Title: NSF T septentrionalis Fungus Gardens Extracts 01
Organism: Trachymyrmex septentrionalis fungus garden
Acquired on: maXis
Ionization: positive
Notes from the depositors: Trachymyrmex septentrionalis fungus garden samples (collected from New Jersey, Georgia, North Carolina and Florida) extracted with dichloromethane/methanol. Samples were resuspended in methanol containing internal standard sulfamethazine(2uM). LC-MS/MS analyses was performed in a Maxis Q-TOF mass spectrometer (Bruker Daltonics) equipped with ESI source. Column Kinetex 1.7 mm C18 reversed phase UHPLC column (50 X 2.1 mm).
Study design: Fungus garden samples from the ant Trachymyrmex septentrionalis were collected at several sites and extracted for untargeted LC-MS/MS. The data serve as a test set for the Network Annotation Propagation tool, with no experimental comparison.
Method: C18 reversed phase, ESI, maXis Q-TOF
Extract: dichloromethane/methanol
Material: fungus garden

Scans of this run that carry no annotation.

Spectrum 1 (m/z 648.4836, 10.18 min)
| m/z | rel. int. |
|---|---|
| 177.0877 | 33 |
| 191.1269 | 21 |
| 193.1218 | 32 |
| 217.1054 | 19 |
| 226.1244 | 21 |
| 245.1196 | 22 |
| 286.1429 | 76 |
| 287.1439 | 27 |
| 304.1563 | 57 |
| 309.2030 | 25 |
| 322.1662 | 33 |
| 337.2375 | 20 |
| 350.1628 | 29 |
| 360.2146 | 22 |
| 378.2278 | 100 |
| 379.2343 | 24 |
| 406.2244 | 48 |
| 407.2216 | 23 |
| 434.2912 | 26 |
| 519.3574 | 26 |
| 645.4632 | 17 |
| 648.4863 | 20 |

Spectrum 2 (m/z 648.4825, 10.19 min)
| m/z | rel. int. |
|---|---|
| 177.0832 | 11 |
| 178.0863 | 11 |
| 190.1236 | 16 |
| 226.1253 | 17 |
| 241.1388 | 9 |
| 245.1172 | 21 |
| 263.1245 | 11 |
| 286.1451 | 100 |
| 304.1548 | 40 |
| 322.1644 | 33 |
| 337.2361 | 15 |
| 350.1633 | 25 |
| 360.2188 | 27 |
| 378.2271 | 96 |
| 379.2321 | 26 |
| 406.2249 | 41 |
| 407.2245 | 11 |
| 434.3042 | 12 |
| 462.2783 | 20 |
| 490.3531 | 18 |
| 519.3588 | 18 |
| 648.4891 | 17 |

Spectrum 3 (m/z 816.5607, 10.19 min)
| m/z | rel. int. |
|---|---|
| 263.0941 | 4 |
| 265.1042 | 9 |
| 281.0975 | 10 |
| 283.1152 | 9 |
| 283.2614 | 8 |
| 313.2691 | 6 |
| 317.2501 | 6 |
| 325.1286 | 7 |
| 362.1580 | 5 |
| 363.1633 | 9 |
| 364.1713 | 7 |
| 380.1653 | 6 |
| 381.1769 | 14 |
| 571.2987 | 4 |
| 598.5557 | 5 |
| 756.5452 | 9 |
| 757.5352 | 7 |
| 760.5311 | 5 |
| 813.5692 | 5 |
| 814.5443 | 15 |
| 815.0413 | 7 |
| 816.5616 | 100 |

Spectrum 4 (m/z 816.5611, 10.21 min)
| m/z | rel. int. |
|---|---|
| 184.0728 | 7 |
| 209.1342 | 5 |
| 281.1109 | 9 |
| 283.1133 | 16 |
| 283.2647 | 19 |
| 293.1526 | 5 |
| 317.1538 | 6 |
| 320.1657 | 6 |
| 323.1100 | 7 |
| 356.2924 | 5 |
| 364.1708 | 6 |
| 380.1674 | 10 |
| 389.2184 | 6 |
| 391.2805 | 6 |
| 493.3852 | 5 |
| 752.5667 | 6 |
| 754.2297 | 5 |
| 756.5396 | 17 |
| 757.5403 | 9 |
| 814.5433 | 18 |
| 814.5916 | 6 |
| 816.5590 | 100 |

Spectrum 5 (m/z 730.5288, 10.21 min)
| m/z | rel. int. |
|---|---|
| 173.1299 | 7 |
| 194.9975 | 10 |
| 195.1044 | 14 |
| 221.0842 | 8 |
| 239.0932 | 24 |
| 240.0964 | 5 |
| 247.1515 | 6 |
| 257.1032 | 17 |
| 258.1068 | 8 |
| 281.1020 | 8 |
| 330.3100 | 5 |
| 331.2000 | 5 |
| 337.1546 | 5 |
| 369.2242 | 8 |
| 377.3277 | 6 |
| 449.2318 | 6 |
| 537.4846 | 10 |
| 538.4945 | 9 |
| 539.4927 | 9 |
| 618.3995 | 10 |
| 728.5089 | 16 |
| 730.5251 | 100 |

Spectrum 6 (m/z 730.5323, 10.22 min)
| m/z | rel. int. |
|---|---|
| 193.0858 | 44 |
| 195.0043 | 44 |
| 195.1014 | 59 |
| 199.1487 | 30 |
| 200.0908 | 27 |
| 221.0824 | 60 |
| 228.0853 | 40 |
| 237.0733 | 39 |
| 239.0915 | 100 |
| 242.1022 | 26 |
| 255.0884 | 57 |
| 257.1036 | 87 |
| 277.2103 | 26 |
| 322.2052 | 41 |
| 452.3295 | 26 |
| 537.4899 | 29 |
| 538.5004 | 28 |
| 551.3910 | 28 |
| 556.4067 | 31 |
| 618.3901 | 52 |
| 619.4081 | 27 |
| 728.5048 | 91 |

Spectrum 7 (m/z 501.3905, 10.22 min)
| m/z | rel. int. |
|---|---|
| 172.1174 | 4 |
| 185.1426 | 6 |
| 189.0903 | 4 |
| 204.1403 | 4 |
| 211.1443 | 4 |
| 217.1189 | 3 |
| 218.1227 | 3 |
| 241.1312 | 3 |
| 247.0927 | 4 |
| 328.3292 | 4 |
| 393.3664 | 3 |
| 406.1124 | 4 |
| 413.3448 | 4 |
| 420.4615 | 4 |
| 429.3884 | 4 |
| 443.2397 | 4 |
| 469.3094 | 4 |
| 469.3646 | 71 |
| 470.3687 | 20 |
| 499.3747 | 4 |
| 499.4492 | 5 |
| 501.3934 | 100 |

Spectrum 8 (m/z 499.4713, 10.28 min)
| m/z | rel. int. |
|---|---|
| 175.1486 | 12 |
| 189.1620 | 12 |
| 190.1681 | 8 |
| 193.1550 | 6 |
| 203.1756 | 18 |
| 207.1015 | 9 |
| 207.1777 | 8 |
| 243.1198 | 8 |
| 245.2305 | 10 |
| 261.2574 | 8 |
| 281.1834 | 6 |
| 345.3520 | 7 |
| 349.3400 | 6 |
| 385.3790 | 11 |
| 413.4148 | 100 |
| 414.4192 | 30 |
| 415.4265 | 6 |
| 422.4357 | 6 |
| 431.4200 | 25 |
| 433.4240 | 8 |
| 469.3664 | 34 |
| 496.3962 | 6 |

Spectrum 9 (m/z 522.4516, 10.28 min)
| m/z | rel. int. |
|---|---|
| 181.1216 | 37 |
| 185.1316 | 51 |
| 201.1691 | 45 |
| 207.2131 | 33 |
| 209.1237 | 45 |
| 215.1048 | 58 |
| 221.2198 | 39 |
| 227.1290 | 100 |
| 237.1665 | 39 |
| 239.1917 | 36 |
| 255.2167 | 39 |
| 288.2884 | 45 |
| 381.3480 | 97 |
| 382.3536 | 59 |
| 391.3250 | 37 |
| 409.3550 | 52 |
| 413.3771 | 61 |
| 423.3607 | 34 |
| 441.3670 | 81 |
| 519.4043 | 48 |
| 520.3763 | 43 |
| 522.4545 | 75 |

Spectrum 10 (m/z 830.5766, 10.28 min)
| m/z | rel. int. |
|---|---|
| 181.1250 | 5 |
| 184.0720 | 4 |
| 279.1295 | 5 |
| 285.2371 | 3 |
| 297.1352 | 4 |
| 316.1788 | 3 |
| 334.1611 | 12 |
| 335.1699 | 3 |
| 337.2618 | 5 |
| 339.1351 | 4 |
| 349.1900 | 4 |
| 351.1571 | 5 |
| 391.1966 | 4 |
| 650.5774 | 8 |
| 655.4203 | 3 |
| 668.5723 | 6 |
| 768.5355 | 6 |
| 770.5540 | 10 |
| 771.5417 | 4 |
| 771.5894 | 3 |
| 828.5521 | 15 |
| 830.5710 | 100 |

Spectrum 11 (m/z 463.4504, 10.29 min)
| m/z | rel. int. |
|---|---|
| 176.0878 | 40 |
| 197.0429 | 32 |
| 216.1584 | 42 |
| 226.1235 | 37 |
| 245.2231 | 39 |
| 253.1655 | 36 |
| 263.2741 | 42 |
| 282.3129 | 34 |
| 289.2933 | 31 |
| 299.0666 | 51 |
| 300.1893 | 47 |
| 345.2612 | 32 |
| 357.3561 | 34 |
| 374.3774 | 34 |
| 401.3394 | 51 |
| 406.3346 | 38 |
| 413.4078 | 50 |
| 414.4135 | 100 |
| 428.3471 | 49 |
| 428.3799 | 46 |
| 460.4192 | 39 |
| 461.3836 | 32 |

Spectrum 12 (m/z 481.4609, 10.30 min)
| m/z | rel. int. |
|---|---|
| 190.1717 | 66 |
| 190.1907 | 57 |
| 193.1597 | 63 |
| 204.1788 | 61 |
| 219.1052 | 69 |
| 255.0642 | 58 |
| 256.2599 | 82 |
| 297.2247 | 51 |
| 312.0430 | 80 |
| 337.3461 | 51 |
| 345.3472 | 51 |
| 391.3810 | 72 |
| 407.2422 | 63 |
| 413.4048 | 52 |
| 418.3790 | 56 |
| 447.4219 | 97 |
| 452.3046 | 60 |
| 454.4146 | 97 |
| 478.4114 | 83 |
| 479.4377 | 70 |
| 479.4695 | 65 |
| 479.5051 | 100 |

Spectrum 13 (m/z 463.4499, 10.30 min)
| m/z | rel. int. |
|---|---|
| 179.1817 | 38 |
| 203.1747 | 35 |
| 223.0715 | 31 |
| 225.0437 | 30 |
| 269.2246 | 35 |
| 271.0697 | 37 |
| 275.2679 | 40 |
| 301.0793 | 32 |
| 304.3064 | 36 |
| 307.2242 | 35 |
| 331.3275 | 30 |
| 334.3016 | 26 |
| 362.3559 | 35 |
| 363.3628 | 35 |
| 413.4086 | 53 |
| 429.3537 | 27 |
| 431.4274 | 66 |
| 443.4037 | 43 |
| 445.4518 | 28 |
| 446.3368 | 100 |
| 461.2680 | 27 |
| 461.3865 | 70 |

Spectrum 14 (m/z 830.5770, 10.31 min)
| m/z | rel. int. |
|---|---|
| 184.0732 | 5 |
| 284.2683 | 2 |
| 288.1590 | 6 |
| 295.1195 | 8 |
| 297.1385 | 4 |
| 306.1762 | 2 |
| 333.1468 | 2 |
| 334.1624 | 6 |
| 335.1644 | 6 |
| 349.2437 | 2 |
| 353.1807 | 3 |
| 354.1778 | 2 |
| 650.5760 | 3 |
| 718.4386 | 2 |
| 768.5372 | 3 |
| 770.5511 | 12 |
| 771.5640 | 4 |
| 772.5557 | 4 |
| 827.5569 | 2 |
| 827.6352 | 2 |
| 828.5541 | 10 |
| 830.5741 | 100 |

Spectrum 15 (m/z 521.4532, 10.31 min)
| m/z | rel. int. |
|---|---|
| 177.1616 | 25 |
| 193.1870 | 13 |
| 207.1422 | 12 |
| 217.1927 | 14 |
| 221.2263 | 14 |
| 223.1479 | 12 |
| 227.1262 | 26 |
| 227.1818 | 16 |
| 231.2104 | 19 |
| 243.2112 | 12 |
| 251.1765 | 15 |
| 272.2516 | 18 |
| 306.2116 | 12 |
| 322.1987 | 15 |
| 362.2824 | 12 |
| 381.3598 | 49 |
| 382.3660 | 15 |
| 391.3428 | 16 |
| 393.4009 | 15 |
| 441.3767 | 78 |
| 455.3931 | 23 |
| 521.4567 | 100 |

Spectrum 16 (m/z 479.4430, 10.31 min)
| m/z | rel. int. |
|---|---|
| 171.1181 | 23 |
| 175.1181 | 12 |
| 190.1716 | 15 |
| 196.1236 | 11 |
| 209.1281 | 14 |
| 221.1117 | 11 |
| 223.1063 | 15 |
| 256.2638 | 11 |
| 259.1799 | 11 |
| 281.0522 | 13 |
| 286.1826 | 16 |
| 309.0881 | 11 |
| 364.1842 | 11 |
| 370.3478 | 10 |
| 422.3820 | 13 |
| 422.4952 | 10 |
| 427.3543 | 10 |
| 444.3873 | 12 |
| 464.3612 | 12 |
| 476.3841 | 11 |
| 477.3469 | 15 |
| 479.4421 | 100 |

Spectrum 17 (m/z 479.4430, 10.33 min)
| m/z | rel. int. |
|---|---|
| 177.1492 | 19 |
| 211.0956 | 17 |
| 213.1478 | 23 |
| 223.0955 | 15 |
| 225.1129 | 12 |
| 256.2724 | 21 |
| 259.2505 | 21 |
| 310.3417 | 19 |
| 313.3216 | 14 |
| 323.2666 | 16 |
| 352.3238 | 13 |
| 358.3462 | 12 |
| 373.1829 | 14 |
| 381.3123 | 13 |
| 387.3917 | 13 |
| 397.4244 | 14 |
| 413.3456 | 18 |
| 419.4054 | 25 |
| 428.3946 | 22 |
| 450.9807 | 12 |
| 477.3908 | 25 |
| 479.4417 | 100 |

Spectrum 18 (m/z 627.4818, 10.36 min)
| m/z | rel. int. |
|---|---|
| 177.0869 | 11 |
| 193.0580 | 20 |
| 211.0590 | 19 |
| 213.0756 | 100 |
| 225.0401 | 11 |
| 231.2069 | 11 |
| 232.0920 | 12 |
| 246.1509 | 10 |
| 251.2353 | 11 |
| 261.2214 | 10 |
| 277.2210 | 12 |
| 313.2722 | 20 |
| 314.2839 | 11 |
| 362.3392 | 13 |
| 373.2365 | 11 |
| 377.3176 | 25 |
| 464.4166 | 11 |
| 573.4960 | 18 |
| 611.5059 | 11 |
| 624.0352 | 10 |
| 625.3027 | 10 |
| 625.4793 | 18 |

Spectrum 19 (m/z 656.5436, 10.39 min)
| m/z | rel. int. |
|---|---|
| 181.0865 | 17 |
| 187.1133 | 19 |
| 193.1151 | 24 |
| 197.0826 | 61 |
| 207.0717 | 34 |
| 225.0758 | 19 |
| 229.1450 | 20 |
| 261.2267 | 23 |
| 277.2203 | 30 |
| 283.1926 | 38 |
| 313.2755 | 100 |
| 314.2695 | 21 |
| 352.2464 | 24 |
| 401.3121 | 19 |
| 467.3839 | 62 |
| 468.3900 | 21 |
| 477.3120 | 32 |
| 478.3346 | 23 |
| 507.4012 | 77 |
| 508.4170 | 27 |
| 591.3724 | 18 |
| 654.4629 | 37 |

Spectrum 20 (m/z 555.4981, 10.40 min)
| m/z | rel. int. |
|---|---|
| 179.0913 | 45 |
| 190.1701 | 32 |
| 203.1795 | 33 |
| 210.1892 | 31 |
| 221.2267 | 56 |
| 224.0682 | 29 |
| 225.1810 | 29 |
| 226.0930 | 49 |
| 269.1048 | 31 |
| 276.1703 | 33 |
| 279.1143 | 100 |
| 280.1183 | 34 |
| 280.1521 | 32 |
| 301.1725 | 33 |
| 312.1545 | 31 |
| 318.3239 | 29 |
| 347.1833 | 38 |
| 413.3624 | 31 |
| 494.4475 | 30 |
| 499.2671 | 29 |
| 521.4460 | 28 |
| 527.4222 | 31 |

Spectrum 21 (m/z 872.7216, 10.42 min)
| m/z | rel. int. |
|---|---|
| 309.2794 | 100 |
| 310.2813 | 17 |
| 311.2815 | 2 |
| 533.2496 | 4 |
| 534.2570 | 3 |
| 592.2668 | 3 |
| 593.2714 | 8 |
| 594.2802 | 4 |
| 595.2826 | 3 |

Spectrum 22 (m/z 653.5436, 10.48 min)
| m/z | rel. int. |
|---|---|
| 190.1226 | 10 |
| 191.1232 | 5 |
| 192.1383 | 21 |
| 216.1059 | 6 |
| 218.1193 | 5 |
| 220.0975 | 20 |
| 221.0977 | 4 |
| 225.0770 | 5 |
| 234.1119 | 11 |
| 236.1306 | 10 |
| 238.1068 | 4 |
| 261.2274 | 5 |
| 262.1070 | 62 |
| 263.1103 | 11 |
| 264.1227 | 100 |
| 265.1258 | 12 |
| 278.2510 | 4 |
| 280.1213 | 14 |
| 282.1328 | 18 |
| 432.2289 | 3 |
| 544.3607 | 18 |
| 634.5800 | 5 |

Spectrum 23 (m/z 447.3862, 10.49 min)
| m/z | rel. int. |
|---|---|
| 183.1153 | 7 |
| 185.1322 | 7 |
| 191.1395 | 7 |
| 197.1310 | 8 |
| 199.1491 | 15 |
| 201.1597 | 8 |
| 211.1471 | 15 |
| 213.1692 | 9 |
| 215.1804 | 7 |
| 225.1653 | 9 |
| 239.1776 | 7 |
| 253.1934 | 18 |
| 255.2089 | 7 |
| 271.2030 | 9 |
| 285.2602 | 10 |
| 299.2742 | 11 |
| 327.2997 | 9 |
| 383.3650 | 14 |
| 393.3534 | 100 |
| 394.3530 | 26 |
| 411.3630 | 36 |
| 412.3647 | 19 |

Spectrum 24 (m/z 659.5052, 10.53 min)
| m/z | rel. int. |
|---|---|
| 223.0891 | 3 |
| 225.0749 | 4 |
| 227.0932 | 5 |
| 228.0957 | 3 |
| 231.1830 | 3 |
| 235.0942 | 5 |
| 265.1269 | 4 |
| 279.1954 | 3 |
| 353.2736 | 3 |
| 379.2115 | 3 |
| 416.2384 | 5 |
| 434.2616 | 5 |
| 467.3767 | 5 |
| 495.2718 | 2 |
| 544.3561 | 3 |
| 545.3613 | 4 |
| 546.3739 | 43 |
| 547.3835 | 22 |
| 656.4843 | 8 |
| 657.4990 | 8 |
| 657.6212 | 3 |
| 659.5036 | 100 |

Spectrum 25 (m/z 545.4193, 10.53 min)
| m/z | rel. int. |
|---|---|
| 191.1039 | 100 |
| 192.1079 | 15 |
| 215.1758 | 10 |
| 221.0942 | 11 |
| 223.1296 | 10 |
| 249.1535 | 10 |
| 257.1619 | 11 |
| 266.1644 | 12 |
| 290.1753 | 10 |
| 301.1572 | 10 |
| 331.2827 | 8 |
| 377.3622 | 10 |
| 393.2243 | 10 |
| 422.3863 | 11 |
| 485.4088 | 9 |
| 486.4565 | 12 |
| 488.4301 | 11 |
| 496.4270 | 13 |
| 530.5007 | 12 |
| 542.1287 | 9 |
| 542.4058 | 10 |
| 542.4554 | 8 |

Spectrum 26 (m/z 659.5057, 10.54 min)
| m/z | rel. int. |
|---|---|
| 195.0673 | 3 |
| 225.0804 | 3 |
| 227.0904 | 10 |
| 227.1919 | 3 |
| 228.0937 | 3 |
| 238.1461 | 2 |
| 239.2362 | 3 |
| 313.2739 | 10 |
| 314.2788 | 3 |
| 353.2682 | 3 |
| 395.3626 | 3 |
| 416.2428 | 3 |
| 434.2506 | 4 |
| 453.3604 | 5 |
| 545.3693 | 4 |
| 546.3777 | 41 |
| 547.3795 | 12 |
| 548.3803 | 3 |
| 601.4421 | 2 |
| 656.4819 | 8 |
| 657.4904 | 3 |
| 659.5040 | 100 |

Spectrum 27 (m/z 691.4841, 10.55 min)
| m/z | rel. int. |
|---|---|
| 191.1057 | 20 |
| 242.1751 | 22 |
| 271.1671 | 18 |
| 319.1940 | 22 |
| 327.0764 | 29 |
| 401.2556 | 19 |
| 433.3278 | 21 |
| 439.2012 | 59 |
| 440.2000 | 21 |
| 453.2093 | 64 |
| 565.3473 | 62 |
| 566.3531 | 47 |
| 575.4984 | 25 |
| 579.3625 | 39 |
| 593.5456 | 18 |
| 636.4115 | 18 |
| 688.5192 | 19 |
| 688.7092 | 17 |
| 689.5046 | 22 |
| 689.5425 | 20 |
| 689.6486 | 21 |
| 691.4903 | 100 |

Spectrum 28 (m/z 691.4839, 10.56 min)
| m/z | rel. int. |
|---|---|
| 174.1320 | 12 |
| 265.2384 | 12 |
| 274.1457 | 16 |
| 280.1456 | 13 |
| 280.2568 | 12 |
| 327.0786 | 35 |
| 368.0054 | 13 |
| 415.2264 | 12 |
| 439.1986 | 32 |
| 453.2159 | 38 |
| 455.2950 | 13 |
| 467.2299 | 15 |
| 565.3467 | 72 |
| 566.3514 | 54 |
| 568.3735 | 13 |
| 579.3658 | 19 |
| 580.3546 | 15 |
| 633.5121 | 22 |
| 689.4642 | 25 |
| 689.5362 | 33 |
| 689.6760 | 20 |
| 691.4833 | 100 |

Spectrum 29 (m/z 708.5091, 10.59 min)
| m/z | rel. int. |
|---|---|
| 313.2679 | 8 |
| 358.0728 | 6 |
| 377.1898 | 8 |
| 385.2174 | 6 |
| 412.3603 | 7 |
| 440.2060 | 13 |
| 453.2200 | 20 |
| 464.2941 | 6 |
| 523.4805 | 8 |
| 537.4767 | 11 |
| 550.4159 | 10 |
| 565.3447 | 36 |
| 566.3568 | 27 |
| 567.3439 | 9 |
| 579.3558 | 17 |
| 595.4056 | 8 |
| 595.4695 | 7 |
| 689.4667 | 8 |
| 691.4828 | 100 |
| 692.4860 | 35 |
| 693.4912 | 16 |
| 706.5234 | 34 |

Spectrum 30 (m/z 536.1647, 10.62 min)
| m/z | rel. int. |
|---|---|
| 203.0173 | 10 |
| 205.1246 | 11 |
| 223.0602 | 11 |
| 225.0483 | 9 |
| 271.1954 | 10 |
| 281.0494 | 42 |
| 282.0514 | 17 |
| 282.2813 | 47 |
| 283.0256 | 12 |
| 299.0625 | 100 |
| 300.0607 | 41 |
| 302.0673 | 9 |
| 310.3217 | 9 |
| 326.9649 | 12 |
| 344.9763 | 27 |
| 346.9728 | 13 |
| 355.0578 | 11 |
| 359.0306 | 14 |
| 361.0237 | 9 |
| 415.0382 | 26 |
| 516.3834 | 10 |
| 534.3940 | 14 |

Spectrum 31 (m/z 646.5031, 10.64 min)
| m/z | rel. int. |
|---|---|
| 173.1052 | 4 |
| 175.1172 | 6 |
| 179.0879 | 4 |
| 201.1605 | 4 |
| 213.0879 | 4 |
| 217.0882 | 5 |
| 219.0936 | 4 |
| 231.1335 | 5 |
| 265.1820 | 4 |
| 365.1866 | 4 |
| 373.0945 | 4 |
| 375.3054 | 5 |
| 377.3203 | 100 |
| 378.3222 | 25 |
| 393.3155 | 4 |
| 411.3577 | 4 |
| 412.3923 | 4 |
| 617.4417 | 4 |
| 643.5209 | 7 |
| 644.4936 | 5 |
| 644.5615 | 6 |
| 644.6147 | 5 |

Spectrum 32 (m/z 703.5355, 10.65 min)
| m/z | rel. int. |
|---|---|
| 177.0890 | 76 |
| 193.1200 | 51 |
| 194.1310 | 17 |
| 200.0291 | 17 |
| 209.1470 | 16 |
| 265.1766 | 100 |
| 299.0599 | 21 |
| 337.2311 | 62 |
| 337.2969 | 17 |
| 355.0723 | 19 |
| 359.2186 | 16 |
| 377.3126 | 24 |
| 392.3246 | 29 |
| 393.3174 | 16 |
| 408.2056 | 15 |
| 425.2541 | 18 |
| 453.2206 | 21 |
| 497.3743 | 22 |
| 550.4004 | 26 |
| 579.3654 | 17 |
| 594.4037 | 16 |
| 701.5254 | 31 |

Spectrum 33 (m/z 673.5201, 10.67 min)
| m/z | rel. int. |
|---|---|
| 177.0893 | 57 |
| 178.0834 | 16 |
| 193.1204 | 79 |
| 236.1020 | 10 |
| 265.1766 | 91 |
| 317.2606 | 11 |
| 327.2862 | 12 |
| 337.2328 | 100 |
| 337.4182 | 9 |
| 338.2345 | 14 |
| 349.2351 | 17 |
| 353.2654 | 19 |
| 393.1888 | 11 |
| 425.3240 | 18 |
| 446.2377 | 9 |
| 482.4099 | 9 |
| 497.3872 | 17 |
| 558.3651 | 12 |
| 563.3475 | 11 |
| 575.5040 | 10 |
| 648.4255 | 9 |
| 670.4938 | 10 |

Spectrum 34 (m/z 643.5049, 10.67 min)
| m/z | rel. int. |
|---|---|
| 177.0893 | 91 |
| 193.1201 | 67 |
| 207.1400 | 11 |
| 209.1534 | 14 |
| 223.1356 | 7 |
| 235.1301 | 6 |
| 235.1645 | 13 |
| 264.2036 | 8 |
| 265.1768 | 13 |
| 337.2349 | 100 |
| 347.2216 | 7 |
| 353.2607 | 8 |
| 365.1904 | 73 |
| 366.1900 | 9 |
| 377.3213 | 53 |
| 378.3236 | 12 |
| 399.2561 | 8 |
| 497.3863 | 47 |
| 498.3754 | 13 |
| 640.5136 | 8 |
| 641.4672 | 10 |
| 641.5151 | 21 |

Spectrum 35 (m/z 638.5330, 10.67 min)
| m/z | rel. int. |
|---|---|
| 173.1267 | 19 |
| 177.0931 | 17 |
| 179.0703 | 24 |
| 194.1247 | 22 |
| 263.2047 | 54 |
| 264.2044 | 24 |
| 265.1771 | 20 |
| 266.1800 | 14 |
| 276.1669 | 14 |
| 279.1916 | 48 |
| 287.1458 | 18 |
| 307.1938 | 100 |
| 308.1945 | 58 |
| 309.1907 | 21 |
| 325.2024 | 27 |
| 337.2406 | 25 |
| 363.2140 | 15 |
| 411.3773 | 16 |
| 441.4078 | 15 |
| 453.4053 | 16 |
| 636.4913 | 36 |
| 636.5491 | 16 |

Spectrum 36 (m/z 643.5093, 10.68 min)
| m/z | rel. int. |
|---|---|
| 177.0885 | 95 |
| 178.0892 | 8 |
| 193.1192 | 99 |
| 209.1541 | 7 |
| 265.1770 | 17 |
| 270.2488 | 5 |
| 289.0561 | 6 |
| 327.1740 | 5 |
| 337.2369 | 100 |
| 338.2422 | 20 |
| 353.2693 | 12 |
| 354.2755 | 9 |
| 364.2368 | 8 |
| 365.1932 | 54 |
| 366.1888 | 16 |
| 377.3219 | 15 |
| 378.3277 | 6 |
| 497.3788 | 40 |
| 498.3809 | 14 |
| 515.3851 | 9 |
| 640.4729 | 7 |
| 641.4995 | 26 |

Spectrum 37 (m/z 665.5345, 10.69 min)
| m/z | rel. int. |
|---|---|
| 181.0887 | 10 |
| 183.0642 | 13 |
| 217.0593 | 11 |
| 217.1024 | 12 |
| 217.1245 | 14 |
| 219.2128 | 14 |
| 276.1292 | 11 |
| 311.2879 | 13 |
| 376.3162 | 11 |
| 389.3011 | 12 |
| 445.3296 | 11 |
| 495.2716 | 24 |
| 537.3794 | 12 |
| 551.3371 | 18 |
| 560.4988 | 11 |
| 630.5812 | 13 |
| 648.5931 | 27 |
| 650.5674 | 18 |
| 662.5386 | 27 |
| 663.4791 | 22 |
| 663.5233 | 15 |
| 665.5286 | 100 |

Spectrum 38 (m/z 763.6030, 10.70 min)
| m/z | rel. int. |
|---|---|
| 184.0758 | 7 |
| 184.1217 | 7 |
| 225.1687 | 8 |
| 259.1714 | 7 |
| 305.0910 | 9 |
| 310.2759 | 14 |
| 311.2801 | 7 |
| 362.2262 | 7 |
| 457.3644 | 8 |
| 465.1487 | 11 |
| 475.3874 | 7 |
| 488.1294 | 11 |
| 535.2855 | 8 |
| 543.3486 | 7 |
| 591.5327 | 7 |
| 621.4559 | 8 |
| 622.4453 | 7 |
| 760.5509 | 13 |
| 760.5872 | 11 |
| 761.5252 | 10 |
| 761.5771 | 11 |
| 763.6085 | 100 |

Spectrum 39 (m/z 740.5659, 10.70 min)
| m/z | rel. int. |
|---|---|
| 191.1455 | 33 |
| 281.1363 | 23 |
| 291.1215 | 46 |
| 306.1272 | 26 |
| 309.1329 | 64 |
| 333.2037 | 31 |
| 375.3040 | 38 |
| 377.3177 | 88 |
| 378.3232 | 28 |
| 411.3666 | 43 |
| 433.3050 | 60 |
| 466.3607 | 23 |
| 551.5035 | 100 |
| 552.5021 | 64 |
| 567.3286 | 50 |
| 572.4344 | 25 |
| 599.5076 | 33 |
| 623.4105 | 26 |
| 679.4649 | 25 |
| 680.5057 | 23 |
| 737.5543 | 25 |
| 738.5779 | 27 |

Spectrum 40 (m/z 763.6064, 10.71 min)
| m/z | rel. int. |
|---|---|
| 166.0921 | 5 |
| 233.2247 | 5 |
| 252.1647 | 4 |
| 283.2950 | 4 |
| 284.2657 | 17 |
| 309.2827 | 8 |
| 310.2866 | 6 |
| 313.1130 | 5 |
| 384.3434 | 5 |
| 401.2701 | 5 |
| 406.3527 | 7 |
| 418.1286 | 5 |
| 466.3772 | 5 |
| 478.2641 | 4 |
| 573.4759 | 5 |
| 618.5352 | 5 |
| 629.4678 | 6 |
| 692.4920 | 6 |
| 695.4187 | 5 |
| 761.5207 | 15 |
| 761.5698 | 11 |
| 763.6029 | 100 |

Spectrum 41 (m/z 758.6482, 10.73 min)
| m/z | rel. int. |
|---|---|
| 221.1613 | 14 |
| 222.0779 | 9 |
| 245.1938 | 12 |
| 256.0881 | 12 |
| 267.1125 | 9 |
| 283.0340 | 11 |
| 283.2634 | 71 |
| 284.2655 | 9 |
| 285.2689 | 10 |
| 294.0754 | 11 |
| 309.2806 | 100 |
| 310.2836 | 37 |
| 317.1177 | 11 |
| 321.1396 | 12 |
| 385.0975 | 14 |
| 394.3166 | 9 |
| 434.2498 | 10 |
| 501.2834 | 10 |
| 755.5222 | 17 |
| 755.6099 | 10 |
| 756.5015 | 20 |
| 756.5511 | 16 |

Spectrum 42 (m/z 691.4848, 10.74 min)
| m/z | rel. int. |
|---|---|
| 215.1714 | 8 |
| 251.0441 | 13 |
| 325.2211 | 7 |
| 327.0748 | 33 |
| 328.0867 | 10 |
| 341.3093 | 6 |
| 424.1466 | 29 |
| 425.1532 | 7 |
| 439.1992 | 36 |
| 453.2159 | 56 |
| 454.2307 | 8 |
| 565.3427 | 66 |
| 566.3409 | 28 |
| 566.4365 | 7 |
| 567.3461 | 18 |
| 575.5067 | 8 |
| 579.3604 | 30 |
| 580.3638 | 26 |
| 689.4832 | 11 |
| 689.5266 | 19 |
| 689.6603 | 8 |
| 691.4814 | 100 |

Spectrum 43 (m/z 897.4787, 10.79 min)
| m/z | rel. int. |
|---|---|
| 203.1469 | 11 |
| 205.1187 | 7 |
| 297.1064 | 11 |
| 383.2733 | 10 |
| 415.1655 | 17 |
| 415.2104 | 12 |
| 453.2186 | 10 |
| 458.1823 | 8 |
| 471.2437 | 17 |
| 563.2250 | 100 |
| 564.2327 | 54 |
| 619.2888 | 74 |
| 620.2911 | 17 |
| 621.3062 | 15 |
| 675.3477 | 28 |
| 675.4385 | 8 |
| 676.3237 | 12 |
| 676.3646 | 17 |
| 677.3639 | 10 |
| 725.4949 | 8 |
| 731.4041 | 14 |
| 823.4310 | 14 |

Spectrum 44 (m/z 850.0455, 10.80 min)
| m/z | rel. int. |
|---|---|
| 223.0632 | 7 |
| 225.0146 | 6 |
| 268.9940 | 8 |
| 271.1029 | 6 |
| 272.1663 | 8 |
| 299.0663 | 13 |
| 355.0768 | 7 |
| 356.0722 | 7 |
| 359.0290 | 6 |
| 429.0960 | 7 |
| 447.3213 | 9 |
| 459.2171 | 6 |
| 509.3246 | 12 |
| 550.5015 | 7 |
| 564.4335 | 10 |
| 665.4479 | 6 |
| 675.9724 | 9 |
| 676.0305 | 6 |
| 740.7301 | 6 |
| 764.3637 | 6 |
| 808.0020 | 100 |
| 808.9960 | 19 |

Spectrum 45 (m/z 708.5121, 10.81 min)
| m/z | rel. int. |
|---|---|
| 229.1616 | 9 |
| 321.2171 | 8 |
| 334.3157 | 8 |
| 406.4100 | 9 |
| 428.2657 | 8 |
| 453.2147 | 37 |
| 454.2202 | 25 |
| 455.2212 | 11 |
| 477.3265 | 10 |
| 484.2689 | 8 |
| 538.4936 | 9 |
| 548.3837 | 10 |
| 552.5062 | 8 |
| 565.3411 | 41 |
| 566.3492 | 22 |
| 579.3494 | 33 |
| 580.3766 | 21 |
| 594.3969 | 20 |
| 691.4860 | 100 |
| 692.4860 | 82 |
| 693.4841 | 12 |
| 706.5306 | 43 |

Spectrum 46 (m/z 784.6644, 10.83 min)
| m/z | rel. int. |
|---|---|
| 169.1042 | 3 |
| 203.1805 | 5 |
| 219.1713 | 3 |
| 229.0889 | 3 |
| 267.1618 | 4 |
| 303.1961 | 4 |
| 309.2785 | 100 |
| 310.2824 | 17 |
| 311.2893 | 5 |
| 319.2836 | 3 |
| 355.0966 | 5 |
| 375.2939 | 3 |
| 499.3521 | 3 |
| 563.2300 | 11 |
| 619.2921 | 5 |
| 620.3029 | 4 |
| 688.6005 | 3 |
| 722.6636 | 3 |
| 781.5298 | 4 |
| 781.5604 | 4 |
| 782.5284 | 3 |
| 782.5802 | 3 |

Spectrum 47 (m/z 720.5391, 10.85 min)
| m/z | rel. int. |
|---|---|
| 191.1086 | 5 |
| 269.1716 | 4 |
| 324.1486 | 8 |
| 325.2764 | 5 |
| 381.3517 | 5 |
| 390.2623 | 4 |
| 436.2732 | 5 |
| 452.3012 | 6 |
| 453.2311 | 4 |
| 496.2939 | 18 |
| 548.4008 | 7 |
| 549.4010 | 5 |
| 553.5169 | 4 |
| 579.3639 | 5 |
| 581.3734 | 4 |
| 608.4133 | 51 |
| 609.4262 | 25 |
| 610.4069 | 4 |
| 610.4463 | 10 |
| 703.4750 | 4 |
| 705.4985 | 17 |
| 720.5406 | 100 |

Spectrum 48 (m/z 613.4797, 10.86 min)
| m/z | rel. int. |
|---|---|
| 173.1345 | 5 |
| 181.1095 | 3 |
| 193.0499 | 3 |
| 202.1450 | 3 |
| 219.1719 | 6 |
| 233.2200 | 5 |
| 237.1611 | 3 |
| 243.2256 | 5 |
| 295.2673 | 3 |
| 297.1796 | 5 |
| 300.2986 | 3 |
| 327.2919 | 5 |
| 334.0563 | 5 |
| 337.2020 | 4 |
| 354.2769 | 5 |
| 389.3931 | 3 |
| 411.3624 | 100 |
| 412.3636 | 18 |
| 413.3670 | 10 |
| 434.3470 | 4 |
| 537.4852 | 4 |
| 611.5283 | 3 |

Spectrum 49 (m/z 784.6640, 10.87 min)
| m/z | rel. int. |
|---|---|
| 174.0971 | 5 |
| 198.1354 | 5 |
| 207.1050 | 7 |
| 209.2226 | 5 |
| 213.1675 | 6 |
| 251.1184 | 4 |
| 252.0934 | 4 |
| 309.2787 | 100 |
| 310.2847 | 19 |
| 311.2854 | 17 |
| 313.2832 | 5 |
| 331.1799 | 6 |
| 335.1843 | 5 |
| 351.2115 | 4 |
| 393.3498 | 8 |
| 469.3552 | 4 |
| 529.3452 | 4 |
| 593.4514 | 4 |
| 678.4687 | 4 |
| 739.4501 | 4 |
| 781.5826 | 5 |
| 782.7285 | 5 |

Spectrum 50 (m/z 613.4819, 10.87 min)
| m/z | rel. int. |
|---|---|
| 177.1612 | 5 |
| 189.1333 | 5 |
| 194.0107 | 5 |
| 205.1574 | 5 |
| 215.1850 | 5 |
| 244.1759 | 7 |
| 280.0773 | 5 |
| 283.2658 | 5 |
| 299.2767 | 8 |
| 301.2942 | 5 |
| 321.2423 | 6 |
| 333.2045 | 6 |
| 335.2699 | 5 |
| 347.2920 | 5 |
| 393.3507 | 9 |
| 395.3649 | 5 |
| 411.3645 | 100 |
| 412.3654 | 28 |
| 413.3658 | 5 |
| 536.4516 | 5 |
| 566.4818 | 5 |
| 582.4922 | 4 |

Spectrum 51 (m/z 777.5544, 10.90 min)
| m/z | rel. int. |
|---|---|
| 221.0782 | 11 |
| 267.0887 | 8 |
| 277.1724 | 7 |
| 305.1322 | 7 |
| 332.1954 | 6 |
| 367.2420 | 13 |
| 433.3113 | 6 |
| 490.3923 | 6 |
| 495.1957 | 6 |
| 511.3520 | 10 |
| 520.4733 | 6 |
| 606.4365 | 6 |
| 663.4293 | 6 |
| 693.9836 | 9 |
| 694.9858 | 10 |
| 717.5158 | 9 |
| 761.7775 | 6 |
| 774.6097 | 7 |
| 775.4122 | 7 |
| 775.5316 | 44 |
| 775.5980 | 14 |
| 777.5512 | 100 |

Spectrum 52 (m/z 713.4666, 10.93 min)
| m/z | rel. int. |
|---|---|
| 188.1351 | 4 |
| 219.1632 | 3 |
| 221.1439 | 4 |
| 229.2045 | 4 |
| 250.1630 | 4 |
| 283.2641 | 4 |
| 285.1415 | 4 |
| 300.2765 | 4 |
| 309.2729 | 17 |
| 311.2798 | 3 |
| 329.1068 | 3 |
| 411.3608 | 5 |
| 415.1698 | 3 |
| 566.3405 | 4 |
| 581.3615 | 4 |
| 599.4869 | 3 |
| 603.5284 | 4 |
| 692.5079 | 5 |
| 693.4891 | 6 |
| 711.4008 | 3 |
| 711.5656 | 6 |
| 713.4680 | 100 |

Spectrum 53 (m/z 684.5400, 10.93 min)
| m/z | rel. int. |
|---|---|
| 195.0723 | 13 |
| 211.0579 | 12 |
| 213.1040 | 10 |
| 221.0446 | 27 |
| 223.0546 | 9 |
| 239.0550 | 100 |
| 240.0629 | 24 |
| 241.0688 | 18 |
| 253.1167 | 13 |
| 257.0624 | 11 |
| 261.1810 | 12 |
| 285.1448 | 12 |
| 295.1188 | 37 |
| 296.1270 | 9 |
| 307.1874 | 13 |
| 318.3010 | 12 |
| 346.2870 | 14 |
| 395.3666 | 9 |
| 401.1461 | 10 |
| 411.3556 | 13 |
| 413.3240 | 12 |
| 560.4622 | 11 |

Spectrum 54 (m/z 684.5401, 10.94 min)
| m/z | rel. int. |
|---|---|
| 193.0511 | 7 |
| 193.1239 | 9 |
| 194.0509 | 6 |
| 195.0620 | 12 |
| 209.0451 | 8 |
| 211.0603 | 8 |
| 221.0460 | 34 |
| 239.0569 | 100 |
| 241.0748 | 11 |
| 257.0660 | 12 |
| 258.0738 | 8 |
| 268.1241 | 6 |
| 277.2248 | 6 |
| 295.1224 | 16 |
| 341.3129 | 17 |
| 360.2152 | 6 |
| 397.3698 | 7 |
| 403.2377 | 8 |
| 411.3507 | 7 |
| 461.3954 | 6 |
| 552.3448 | 7 |
| 637.5107 | 7 |

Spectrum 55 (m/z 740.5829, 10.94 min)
| m/z | rel. int. |
|---|---|
| 228.1755 | 4 |
| 233.1515 | 4 |
| 259.2401 | 4 |
| 269.1942 | 5 |
| 307.2069 | 7 |
| 309.2799 | 6 |
| 327.1853 | 4 |
| 335.2280 | 4 |
| 365.2623 | 4 |
| 377.3202 | 100 |
| 378.3222 | 45 |
| 379.3200 | 7 |
| 393.3173 | 11 |
| 394.3160 | 9 |
| 412.3839 | 5 |
| 413.2372 | 4 |
| 433.3058 | 9 |
| 479.2924 | 5 |
| 551.4962 | 7 |
| 552.5212 | 5 |
| 736.5558 | 5 |
| 738.6148 | 7 |

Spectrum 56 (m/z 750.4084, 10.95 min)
| m/z | rel. int. |
|---|---|
| 565.3461 | 3 |
| 566.3535 | 2 |
| 691.4846 | 10 |
| 692.4922 | 5 |
| 709.3820 | 100 |
| 710.3830 | 48 |
| 711.3824 | 50 |
| 712.3805 | 15 |
| 713.3855 | 3 |
| 733.5372 | 4 |
| 734.5405 | 2 |
| 747.5800 | 3 |

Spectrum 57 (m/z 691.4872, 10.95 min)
| m/z | rel. int. |
|---|---|
| 178.1282 | 7 |
| 183.1139 | 7 |
| 210.0765 | 6 |
| 225.2780 | 6 |
| 229.1941 | 6 |
| 234.9990 | 6 |
| 327.0793 | 18 |
| 329.0738 | 6 |
| 411.3545 | 6 |
| 439.2009 | 19 |
| 440.2036 | 9 |
| 453.2242 | 16 |
| 454.2208 | 14 |
| 465.2444 | 15 |
| 565.3387 | 28 |
| 566.3530 | 20 |
| 575.5001 | 7 |
| 577.3660 | 34 |
| 578.3741 | 7 |
| 579.3718 | 28 |
| 689.4966 | 100 |
| 691.4963 | 45 |

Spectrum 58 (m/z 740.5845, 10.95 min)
| m/z | rel. int. |
|---|---|
| 175.1133 | 14 |
| 185.1341 | 9 |
| 191.1033 | 10 |
| 239.1854 | 7 |
| 242.1351 | 9 |
| 243.1445 | 8 |
| 251.1822 | 12 |
| 309.2889 | 7 |
| 335.2161 | 8 |
| 353.1557 | 7 |
| 375.2094 | 8 |
| 377.3199 | 100 |
| 378.3257 | 36 |
| 395.3201 | 10 |
| 429.3007 | 8 |
| 433.3043 | 10 |
| 551.5097 | 17 |
| 552.4985 | 14 |
| 616.4332 | 8 |
| 737.4968 | 8 |
| 737.6221 | 8 |
| 738.6204 | 8 |

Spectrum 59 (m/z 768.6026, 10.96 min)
| m/z | rel. int. |
|---|---|
| 210.0773 | 27 |
| 233.1425 | 19 |
| 238.0721 | 24 |
| 265.0774 | 26 |
| 276.1254 | 23 |
| 278.1359 | 61 |
| 294.1278 | 23 |
| 312.1466 | 20 |
| 322.1345 | 82 |
| 350.1921 | 23 |
| 368.2011 | 35 |
| 424.2660 | 100 |
| 442.2825 | 20 |
| 453.2135 | 19 |
| 480.3319 | 96 |
| 481.3477 | 19 |
| 554.3949 | 24 |
| 587.3133 | 18 |
| 613.5012 | 20 |
| 705.5003 | 22 |
| 706.4949 | 17 |
| 765.5788 | 21 |

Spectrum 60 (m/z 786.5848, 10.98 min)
| m/z | rel. int. |
|---|---|
| 209.1204 | 4 |
| 231.1314 | 4 |
| 233.1730 | 5 |
| 251.0886 | 6 |
| 272.1247 | 5 |
| 281.1045 | 5 |
| 290.1308 | 4 |
| 291.1629 | 4 |
| 305.2163 | 4 |
| 308.1548 | 4 |
| 309.2754 | 15 |
| 318.1307 | 7 |
| 323.2195 | 4 |
| 359.2003 | 4 |
| 425.2922 | 5 |
| 429.2870 | 4 |
| 481.4166 | 4 |
| 783.6443 | 4 |
| 783.8633 | 5 |
| 784.1278 | 4 |
| 784.5779 | 19 |
| 786.5881 | 100 |

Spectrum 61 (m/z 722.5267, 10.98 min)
| m/z | rel. int. |
|---|---|
| 175.0792 | 10 |
| 262.1435 | 12 |
| 277.2133 | 10 |
| 318.1048 | 10 |
| 327.0750 | 12 |
| 439.1992 | 13 |
| 453.2124 | 28 |
| 454.2144 | 12 |
| 496.2854 | 22 |
| 537.4854 | 11 |
| 548.3946 | 14 |
| 549.4147 | 11 |
| 577.3563 | 13 |
| 579.3651 | 44 |
| 580.3618 | 18 |
| 608.4126 | 17 |
| 609.4198 | 19 |
| 610.4271 | 11 |
| 705.4957 | 100 |
| 706.5052 | 46 |
| 719.5850 | 15 |
| 720.5376 | 56 |

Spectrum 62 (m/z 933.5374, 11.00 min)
| m/z | rel. int. |
|---|---|
| 517.2298 | 15 |
| 551.2506 | 15 |
| 555.4140 | 14 |
| 568.2487 | 20 |
| 579.2200 | 14 |
| 595.2195 | 18 |
| 605.2416 | 31 |
| 606.2438 | 19 |
| 606.2843 | 14 |
| 611.2460 | 26 |
| 637.2319 | 18 |
| 655.2396 | 90 |
| 655.3109 | 14 |
| 656.2369 | 73 |
| 846.5452 | 17 |
| 857.5288 | 16 |
| 915.5201 | 100 |
| 916.5170 | 47 |
| 917.5380 | 19 |
| 918.5030 | 15 |
| 930.2415 | 16 |
| 931.6055 | 14 |

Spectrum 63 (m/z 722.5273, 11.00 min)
| m/z | rel. int. |
|---|---|
| 283.2669 | 7 |
| 342.1543 | 8 |
| 418.2667 | 7 |
| 434.2502 | 10 |
| 453.2115 | 30 |
| 496.2961 | 8 |
| 497.2932 | 8 |
| 551.5064 | 13 |
| 564.4131 | 14 |
| 579.3588 | 100 |
| 579.4125 | 7 |
| 580.3614 | 30 |
| 581.3707 | 10 |
| 608.4216 | 15 |
| 703.4853 | 29 |
| 705.5028 | 65 |
| 706.4968 | 67 |
| 707.5078 | 13 |
| 719.5627 | 12 |
| 719.6070 | 7 |
| 720.5369 | 32 |
| 720.6107 | 34 |
